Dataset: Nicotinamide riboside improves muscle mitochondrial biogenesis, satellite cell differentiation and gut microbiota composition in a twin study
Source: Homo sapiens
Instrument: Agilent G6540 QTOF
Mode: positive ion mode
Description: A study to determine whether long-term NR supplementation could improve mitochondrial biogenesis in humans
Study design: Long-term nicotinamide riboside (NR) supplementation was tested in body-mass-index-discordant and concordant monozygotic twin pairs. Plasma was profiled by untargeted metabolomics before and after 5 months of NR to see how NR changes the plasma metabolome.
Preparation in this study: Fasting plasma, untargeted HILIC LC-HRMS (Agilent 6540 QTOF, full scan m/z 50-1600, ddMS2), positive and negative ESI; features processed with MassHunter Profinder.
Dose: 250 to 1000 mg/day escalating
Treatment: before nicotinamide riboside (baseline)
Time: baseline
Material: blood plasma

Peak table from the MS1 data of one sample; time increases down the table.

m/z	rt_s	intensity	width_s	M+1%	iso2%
869.840	650	4.4e2	5	-	-
142.097	650	4.3e2	5	-	-
815.822	650	4.3e2	7	-	-
804.704	650	4.1e2	7	-	-
863.692	650	2.1e3	7	84	29
846.757	650	7.7e2	9	77	-
904.893	650	5.5e2	5	-	-
821.737	650	4.9e2	7	-	-
771.793	650	4.5e2	5	59	-
790.829	650	4.3e2	6	-	-
877.875	650	4.2e2	9	-	-
913.873	650	4.2e2	6	-	-
820.738	651	7.8e2	7	66	-
806.720	651	7.8e2	7	59	-
209.138	651	6.5e2	4	-	-
683.601	651	4.7e2	9	-	-
901.887	651	4.5e2	5	-	-
223.990	651	4.5e2	8	-	-
700.629	651	7.8e2	9	57	-
111.055	651	5.8e2	5	-	-
794.719	651	5.6e2	9	-	-
899.874	651	5.5e2	9	-	-
832.739	651	4.9e2	7	81	-
819.730	651	4.6e2	7	-	-
898.785	651	4.4e2	9	-	-
773.803	652	5.9e2	6	-	-
834.750	652	4.9e2	12	-	-
563.466	652	4.4e2	6	-	-
874.788	652	4.4e2	7	-	-
145.075	653	5.5e2	10	-	-
270.119	653	5.4e2	5	-	-
363.310	653	4.7e2	7	-	-
633.416	653	4.1e2	4	-	-
848.768	653	4.7e2	8	60	-
334.308	653	4.1e2	7	-	-
782.721	653	4.1e2	6	-	-
796.734	654	4.2e2	6	-	-
836.768	654	4.1e2	2	-	-
472.271	655	4.6e2	2	-	-
199.132	655	6.1e2	4	-	-
